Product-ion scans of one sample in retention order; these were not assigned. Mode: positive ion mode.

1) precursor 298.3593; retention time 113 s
# major, > 20 %
298.359; 136.066
# minor, ≤ 5 %
75.027; 61.012

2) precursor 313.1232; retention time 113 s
# major, > 20 %
298.361; 136.066; 91.058
# moderate, 5–20 %
295.112; 279.093; 261.200; 257.252; 252.980; 250.101; 223.141; 159.065; 155.911; 125.076; 121.102; 119.040; 103.023; 97.100; 96.040; 95.091; 85.103; 69.074; 67.057; 61.011; 60.084; 57.070
# minor, ≤ 5 %
206.115; 205.118; 203.108

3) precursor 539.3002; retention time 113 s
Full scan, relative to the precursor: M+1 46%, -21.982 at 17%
# major, > 20 %
539.300; 418.057; 385.301; 367.336; 348.941; 311.249; 293.230; 284.066; 283.058; 282.068; 281.049; 229.049; 223.072; 199.148; 155.016; 147.070; 134.083; 107.088
# moderate, 5–20 %
187.118; 185.141; 173.017; 159.111; 157.089; 149.060; 137.046; 135.138; 125.992; 70.940

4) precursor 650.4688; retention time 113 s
# major, > 20 %
184.080

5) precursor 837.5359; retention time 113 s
# major, > 20 %
820.597; 752.540; 185.084; 184.080
# moderate, 5–20 %
701.535; 696.552; 679.591; 614.207; 605.251; 570.367; 527.308; 526.301; 453.331; 450.269; 449.393; 386.303; 385.298; 381.226; 354.286; 326.072; 263.059; 262.060; 197.995; 186.081; 115.073; 90.124; 86.101; 44.047

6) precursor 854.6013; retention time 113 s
# major, > 20 %
837.646; 836.645; 752.552; 544.344; 184.080
# moderate, 5–20 %
851.991; 835.950; 822.523; 796.541; 795.549; 782.565; 769.556; 742.412; 689.567; 671.523; 662.525; 632.600; 632.042; 630.700; 628.285; 627.968; 622.433; 621.974; 595.574; 405.909; 386.237; 243.732; 136.984

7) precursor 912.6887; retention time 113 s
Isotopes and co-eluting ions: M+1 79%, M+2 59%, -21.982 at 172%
# major, > 20 %
912.688; 854.598
# moderate, 5–20 %
623.437; 599.036; 516.552; 513.987; 502.591; 449.020; 432.113; 425.356; 418.977; 411.722; 390.097; 352.756; 349.719; 348.319; 336.065; 309.662; 308.851; 299.827; 277.208; 262.071; 250.098; 249.841; 231.780; 225.243; 213.841; 184.083

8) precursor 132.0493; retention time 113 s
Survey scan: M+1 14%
# major, > 20 %
129.129; 115.061; 105.038; 104.047; 100.021; 87.891; 87.059; 86.103; 78.034; 77.038; 73.073; 70.059; 69.076; 62.931; 60.045; 59.051; 58.024; 56.960; 56.052; 51.056; 46.018; 44.967; 44.053; 43.056; 42.904; 42.037; 41.038; 40.915

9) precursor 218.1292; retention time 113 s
# major, > 20 %
147.061; 145.081
# moderate, 5–20 %
157.080; 118.071
# minor, ≤ 5 %
173.076; 146.068; 130.073; 128.058; 95.090; 87.028; 67.056

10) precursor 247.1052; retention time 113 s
# major, > 20 %
145.077; 136.066
# moderate, 5–20 %
229.081; 214.975; 164.054; 160.052; 157.084; 156.083; 148.849; 147.060; 146.064; 143.159; 137.071; 130.036; 128.053; 124.124; 119.037; 116.043; 98.986; 95.094; 90.948; 86.992; 70.060; 69.069; 58.072; 56.050; 46.997; 41.041

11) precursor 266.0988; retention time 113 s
# major, > 20 %
136.066
# moderate, 5–20 %
152.080; 119.038; 101.058; 87.047; 69.072; 45.036
# minor, ≤ 5 %
224.988; 223.990; 209.110; 196.976; 178.004; 176.063; 166.908; 157.082; 151.052; 150.083; 148.048; 131.039; 123.086; 120.086; 115.076; 100.079; 97.066; 86.009; 73.032; 67.973; 61.014

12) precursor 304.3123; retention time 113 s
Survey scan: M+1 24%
# major, > 20 %
304.309; 212.241; 91.056; 58.067
# minor, ≤ 5 %
256.277; 243.098; 74.061; 65.040

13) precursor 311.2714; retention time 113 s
# major, > 20 %
304.311; 212.243; 69.072
# moderate, 5–20 %
294.063; 237.125; 136.069; 135.115; 123.079; 122.058; 113.042; 111.120; 109.106; 107.080; 102.065; 100.110; 95.090; 93.074; 91.063; 83.092; 81.071; 79.057; 73.075; 71.048; 70.068; 67.058; 58.067; 57.035; 55.055

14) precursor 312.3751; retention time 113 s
# major, > 20 %
312.376
# moderate, 5–20 %
60.081
# minor, ≤ 5 %
278.110; 259.298; 256.153; 249.157; 236.958; 232.111; 222.203; 211.115; 210.266; 210.081; 209.136; 207.973; 206.872; 204.098; 202.922; 199.783; 178.169; 150.054; 149.098; 135.123; 109.098; 97.101; 86.035; 69.070; 59.052; 55.056

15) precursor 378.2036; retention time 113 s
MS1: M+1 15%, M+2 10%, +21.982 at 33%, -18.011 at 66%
# major, > 20 %
342.188; 312.378; 300.167; 280.143; 217.123; 199.120; 173.094; 135.082; 134.086; 116.072; 74.061
# moderate, 5–20 %
282.158; 256.137; 235.136; 227.122; 187.080; 185.099; 183.078; 179.110; 175.108; 144.069; 139.092; 138.083; 130.087; 126.060; 106.889; 44.049; 41.919

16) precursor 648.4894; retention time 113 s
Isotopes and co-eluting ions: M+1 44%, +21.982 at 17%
# major, > 20 %
648.481; 184.078
# moderate, 5–20 %
631.371; 507.461; 349.191; 300.167
# minor, ≤ 5 %
505.304; 455.275; 450.338; 437.243; 431.476; 431.105; 423.211; 416.306; 377.015; 375.175; 372.352; 368.301; 336.196; 333.173; 273.184; 233.974; 177.109; 155.082; 118.140; 104.111; 81.074; 74.061

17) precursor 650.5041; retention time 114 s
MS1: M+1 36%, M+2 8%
# major, > 20 %
650.512; 184.080

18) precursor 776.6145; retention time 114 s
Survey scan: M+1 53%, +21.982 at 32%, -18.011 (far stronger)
# major, > 20 %
776.613; 184.078
# moderate, 5–20 %
758.605; 650.501
# minor, ≤ 5 %
774.222; 635.527; 185.078; 86.101

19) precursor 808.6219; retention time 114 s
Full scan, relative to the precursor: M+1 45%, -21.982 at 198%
# major, > 20 %
808.620; 184.080
# moderate, 5–20 %
776.609
# minor, ≤ 5 %
806.112; 749.536; 667.562; 262.064; 185.086

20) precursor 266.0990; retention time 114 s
# major, > 20 %
136.066
# moderate, 5–20 %
100.081
# minor, ≤ 5 %
257.865; 223.985; 196.972; 193.098; 179.046; 178.053; 174.786; 174.075; 173.859; 168.174; 167.010; 165.976; 165.060; 164.061; 159.858; 159.072; 152.080; 151.045; 150.086; 147.078; 128.077; 120.086; 115.079; 103.043; 101.062; 59.050

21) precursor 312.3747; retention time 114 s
# major, > 20 %
312.378
# moderate, 5–20 %
136.067
# minor, ≤ 5 %
294.123; 267.151; 267.043; 252.087; 250.120; 249.132; 232.105; 214.104; 211.803; 204.110; 202.805; 179.803; 161.147; 153.097; 117.943; 109.078; 103.090; 101.058; 95.048; 83.092; 81.070; 69.071; 60.089; 58.061; 57.068; 43.905

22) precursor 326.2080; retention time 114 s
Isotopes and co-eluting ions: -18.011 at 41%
# major, > 20 %
312.366; 224.133; 70.032; 57.078
# moderate, 5–20 %
308.066; 253.244; 247.186; 234.118; 232.158; 231.241; 231.040; 228.960; 222.199; 222.009; 221.749; 216.230; 215.086; 211.910; 211.783; 183.118; 175.080; 161.962; 127.040; 109.103; 103.077; 69.073; 60.082; 59.054

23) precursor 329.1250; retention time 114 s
# major, > 20 %
98.988
# moderate, 5–20 %
286.078; 254.142; 211.049; 80.977
# minor, ≤ 5 %
222.059; 221.032; 213.059; 212.055; 210.091; 209.094; 208.146; 205.039; 185.137; 181.043; 180.073; 179.948; 177.118; 176.995; 145.071; 139.051; 116.915; 113.090; 100.989; 86.005; 69.068; 57.063; 55.019

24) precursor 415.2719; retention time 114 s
# major, > 20 %
169.100; 141.107; 70.064
# moderate, 5–20 %
328.192; 300.206; 282.191; 247.175; 229.160; 144.064; 134.086; 86.099
# minor, ≤ 5 %
312.860; 311.663; 310.194; 280.108; 254.193; 243.201; 236.182; 232.109; 215.107; 185.141; 181.104; 157.139; 136.069; 116.072; 98.988; 89.060; 60.047

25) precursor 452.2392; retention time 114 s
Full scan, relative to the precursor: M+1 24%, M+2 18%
# major, > 20 %
169.096; 136.066; 120.082
# moderate, 5–20 %
435.191; 434.224; 432.954; 417.147; 321.124; 300.206; 282.184; 279.184; 269.155; 266.730; 265.172; 264.282; 264.143; 262.818; 219.182; 217.105; 214.790; 178.029; 174.055; 147.128; 146.071; 141.105; 134.085; 104.045; 86.095

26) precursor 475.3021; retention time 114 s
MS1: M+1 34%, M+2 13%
# major, > 20 %
339.308; 320.978; 211.053; 155.014
# moderate, 5–20 %
362.100; 331.055; 327.950; 322.877; 321.172; 319.927; 319.168; 316.242; 316.117; 315.825; 315.179; 312.922; 309.721; 308.802; 303.840; 302.087; 262.151; 229.997; 193.037; 149.024; 137.003; 120.088; 111.117; 105.008

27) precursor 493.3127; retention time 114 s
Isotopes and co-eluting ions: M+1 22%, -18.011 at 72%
# major, > 20 %
475.293; 339.303; 155.018
# moderate, 5–20 %
388.286; 385.091; 360.380; 351.153; 265.254; 247.244; 229.051; 208.988; 193.031; 176.986; 138.078; 135.118; 132.992; 123.121; 121.113; 116.055; 109.079; 98.993; 97.101; 95.087; 85.066; 81.071; 69.073; 57.070; 55.052

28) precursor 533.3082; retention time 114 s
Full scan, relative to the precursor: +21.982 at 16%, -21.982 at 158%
# major, > 20 %
361.279; 339.303; 195.014; 176.999; 143.020
# moderate, 5–20 %
515.288; 488.733; 474.944; 441.266; 404.737; 401.340; 372.206; 347.211; 346.962; 344.005; 341.066; 338.163; 335.143; 332.867; 279.278; 215.049; 177.120; 175.121; 162.033; 155.009; 133.042; 116.070; 73.034

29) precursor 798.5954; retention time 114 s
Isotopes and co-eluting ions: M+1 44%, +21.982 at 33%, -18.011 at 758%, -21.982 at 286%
# major, > 20 %
798.592; 780.589; 184.078
# moderate, 5–20 %
740.536; 739.489; 700.515; 533.301; 136.071
# minor, ≤ 5 %
678.518; 657.495; 639.529; 615.482; 582.605; 577.518; 553.444; 544.337; 536.522; 486.083; 485.572; 484.378; 366.402; 361.285; 270.718; 251.237; 188.094; 186.049; 185.092; 48.931

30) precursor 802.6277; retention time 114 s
# major, > 20 %
802.620; 798.608; 784.611; 184.078
# moderate, 5–20 %
780.573; 743.469; 739.485; 704.564; 403.895
# minor, ≤ 5 %
717.809; 701.483; 682.566; 663.462; 661.490; 619.491; 615.510; 517.731; 407.873; 364.114; 324.083; 310.040; 220.115; 185.080; 156.080; 140.987; 134.120; 86.099; 60.061

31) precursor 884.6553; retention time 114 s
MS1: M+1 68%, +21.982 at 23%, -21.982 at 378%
# major, > 20 %
884.647; 802.648; 784.615; 184.080
# moderate, 5–20 %
808.984; 799.570; 798.862; 774.343; 755.569; 754.573; 752.598; 738.496; 704.535; 701.550; 657.106; 651.850; 616.319; 602.025; 565.527; 537.480; 522.873; 363.846; 339.179; 238.998; 201.970; 185.071; 148.125; 65.881

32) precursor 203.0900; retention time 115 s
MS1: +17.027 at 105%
# major, > 20 %
132.048; 130.071
# moderate, 5–20 %
158.067; 157.080; 104.053
# minor, ≤ 5 %
156.073; 105.038; 103.063; 77.039; 74.030; 44.053

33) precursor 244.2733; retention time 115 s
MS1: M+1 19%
# major, > 20 %
157.080; 132.047; 130.071; 69.072; 57.069; 43.055
# moderate, 5–20 %
144.070; 121.103; 116.125; 114.100; 109.069; 107.085; 97.106; 96.080; 95.087; 93.072; 90.877; 86.987; 86.093; 83.086; 81.070; 71.091; 67.051; 62.063; 55.055; 53.038; 44.048; 41.040

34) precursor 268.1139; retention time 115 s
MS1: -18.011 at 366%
# major, > 20 %
136.066
# moderate, 5–20 %
240.151; 223.990; 156.124; 139.104; 125.098; 124.085; 122.072; 93.071
# minor, ≤ 5 %
246.085; 244.267; 222.143; 206.048; 204.136; 180.176; 169.061; 138.070; 130.070; 126.086; 123.082; 119.090; 105.076; 97.028; 83.085; 82.055; 73.029; 59.053; 45.033

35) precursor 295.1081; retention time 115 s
# major, > 20 %
295.105; 278.084; 277.100; 268.070; 229.077; 228.284; 227.181; 208.211; 194.793; 194.212; 192.105; 190.065; 187.114; 186.206; 185.147; 182.096; 178.062; 175.097; 161.099; 149.026; 142.036; 136.066; 111.071; 99.888; 96.055; 87.042; 81.071; 67.051

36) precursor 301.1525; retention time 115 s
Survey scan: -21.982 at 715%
# major, > 20 %
283.133; 274.107; 270.966; 250.047; 227.103; 224.889; 222.078; 217.805; 214.040; 211.854; 211.092; 210.040; 209.067; 208.773; 206.133; 205.099; 198.218; 197.061; 196.773; 196.136; 194.887; 182.155; 150.057; 137.069; 136.069; 135.120; 83.088; 57.072

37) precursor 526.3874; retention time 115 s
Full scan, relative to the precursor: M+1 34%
# major, > 20 %
508.160; 458.170; 385.276; 373.272; 366.219; 354.307; 341.307; 338.944; 338.786; 337.282; 336.158; 332.973; 328.367; 327.652; 327.202; 323.259; 321.901; 321.303; 314.104; 274.174; 205.097; 188.082; 187.080; 160.098; 159.095; 146.063; 89.061; 73.067

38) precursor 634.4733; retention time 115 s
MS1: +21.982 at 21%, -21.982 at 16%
# major, > 20 %
634.468; 493.439; 218.102; 184.076
# moderate, 5–20 %
616.428; 602.964; 591.513; 584.989; 569.076; 472.714; 470.882; 465.758; 464.209; 461.467; 460.661; 457.800; 456.559; 455.743; 454.858; 450.448; 445.706; 423.361; 413.481; 411.925; 411.061; 398.959; 303.958; 130.052

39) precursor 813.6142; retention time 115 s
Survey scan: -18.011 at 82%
# major, > 20 %
795.541; 728.542; 634.429; 503.315; 493.461; 362.295; 361.287; 185.078; 184.076
# moderate, 5–20 %
760.247; 755.558; 754.488; 701.568; 687.653; 672.604; 637.977; 592.570; 549.662; 515.422; 503.192; 502.319; 452.329; 417.882; 406.668; 264.111; 186.085; 86.095; 79.093

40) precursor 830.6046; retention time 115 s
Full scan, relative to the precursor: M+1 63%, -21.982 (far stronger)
# major, > 20 %
830.603; 184.081
# moderate, 5–20 %
813.659; 771.522; 728.550; 647.537; 520.350; 168.070
# minor, ≤ 5 %
729.533; 690.505; 687.111; 672.601; 630.541; 621.420; 615.716; 593.357; 531.336; 466.726; 452.308; 408.842; 378.192; 362.282; 315.061; 287.230; 151.860; 142.967; 86.093; 72.963

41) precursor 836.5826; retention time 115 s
# major, > 20 %
832.621; 184.080
# moderate, 5–20 %
834.037; 818.585; 773.549; 695.584; 385.295; 262.064; 185.080
# minor, ≤ 5 %
793.477; 778.556; 777.494; 716.443; 693.540; 676.484; 666.840; 588.104; 563.364; 536.509; 527.973; 526.320; 478.082; 340.311; 125.002; 117.096; 98.989; 86.099; 75.886

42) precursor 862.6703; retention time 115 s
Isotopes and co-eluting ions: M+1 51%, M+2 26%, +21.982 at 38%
# major, > 20 %
862.677; 836.653; 184.080
# moderate, 5–20 %
835.621; 185.084
# minor, ≤ 5 %
761.615; 742.488; 726.522; 724.992; 716.499; 682.092; 667.573; 645.439; 634.305; 619.719; 614.412; 597.513; 511.870; 450.305; 414.753; 339.303; 315.204; 304.306; 262.060; 186.083; 124.086; 92.045; 55.058

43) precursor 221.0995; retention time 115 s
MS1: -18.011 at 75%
# major, > 20 %
175.093; 158.065; 157.082; 132.055; 130.070; 107.049
# moderate, 5–20 %
200.982; 186.082; 176.078; 171.206; 160.095; 159.097; 152.953; 150.914; 148.980; 148.043; 146.995; 146.080; 140.142; 140.012; 139.006; 137.004; 136.028; 129.868; 106.069; 105.076; 81.071; 77.043

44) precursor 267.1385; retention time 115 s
# major, > 20 %
239.164; 237.142; 209.145; 139.099; 137.068; 124.093; 123.083; 122.074; 98.988; 81.046
# moderate, 5–20 %
238.111; 196.970; 181.061; 179.790; 164.126; 151.102; 150.064; 144.054; 136.068; 133.115; 130.066; 119.066; 102.094; 101.063; 100.083; 60.082; 57.074; 54.035

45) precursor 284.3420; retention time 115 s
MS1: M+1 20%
# major, > 20 %
284.346
# moderate, 5–20 %
136.066; 60.081
# minor, ≤ 5 %
211.078; 180.109; 168.093; 167.092; 163.852; 147.124; 135.118; 133.091; 131.011; 124.050; 123.080; 121.094; 119.018; 109.101; 101.070; 95.088; 85.101; 81.072; 73.017; 71.087; 69.072; 64.928; 57.071; 53.041; 41.039

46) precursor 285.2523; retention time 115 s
# major, > 20 %
242.111; 214.102; 171.098; 159.100
# moderate, 5–20 %
268.112; 253.077; 240.069; 239.085; 186.108; 161.110; 155.053; 137.060; 136.069; 135.032; 133.117; 124.969; 115.990; 105.073; 99.087; 93.074; 83.088; 81.969; 81.071; 71.013; 60.082; 58.075; 57.071; 43.058

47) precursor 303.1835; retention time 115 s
# major, > 20 %
285.347; 285.107; 242.098; 214.100; 200.162; 186.108; 171.096; 154.128; 142.167
# moderate, 5–20 %
224.057; 203.214; 195.983; 187.878; 185.031; 161.140; 157.065; 156.075; 153.089; 136.069; 135.092; 134.955; 131.844; 116.017; 103.056; 95.060; 72.084; 60.050; 46.905

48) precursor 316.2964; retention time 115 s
# major, > 20 %
280.275; 262.260; 256.108; 250.259; 95.088; 67.055; 60.045
# moderate, 5–20 %
215.258; 214.761; 179.062; 158.079; 157.088; 140.085; 131.078; 130.071; 125.070; 123.088; 122.103; 109.104; 106.090; 105.069; 88.071; 87.045; 81.069; 71.091; 69.067; 57.088; 43.053

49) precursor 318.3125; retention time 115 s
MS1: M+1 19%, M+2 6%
# major, > 20 %
282.288; 270.289; 187.097; 148.087; 104.861; 60.046; 57.070
# moderate, 5–20 %
318.313; 301.086; 300.280; 288.265; 258.118; 234.062; 214.996; 212.860; 211.881; 211.094; 207.166; 203.242; 201.042; 172.011; 170.209; 147.082; 123.058; 95.086; 87.030; 74.062; 46.016

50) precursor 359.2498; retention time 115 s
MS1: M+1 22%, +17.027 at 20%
# major, > 20 %
342.222; 296.222; 279.191; 238.228
# moderate, 5–20 %
318.310; 314.227; 271.102; 269.114; 256.232; 253.173; 217.202; 151.063; 132.016; 130.068; 121.103; 109.106; 97.012
# minor, ≤ 5 %
183.095; 172.053; 170.861; 165.072; 139.152; 137.043; 134.026; 123.124; 119.089; 115.052; 114.092

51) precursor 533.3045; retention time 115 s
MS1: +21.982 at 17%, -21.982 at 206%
# major, > 20 %
533.302
# moderate, 5–20 %
515.288; 441.258; 389.364; 342.222; 339.299; 330.227; 329.224; 314.227; 296.212; 287.249; 284.180; 279.201; 269.054; 262.167; 238.232; 219.137; 195.013; 185.143; 176.999; 143.023; 115.022; 107.892; 95.079; 89.002; 71.090; 67.056; 57.074

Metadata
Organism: Homo sapiens
MS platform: ABI Sciex 6600 TripleTOF
Genotype: YEATS8 knockdown
Strain: MCF-7
Material: breast cancer cells
This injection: sample source: MCF-7 cell; chromatography: Reversed phase; ACQUITY UPLC BEH Amide (100 x 2.1mm,1.7um)
Data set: Untargeted metabolomic profile in control and YEATS4 knockdown MCF-7 cells
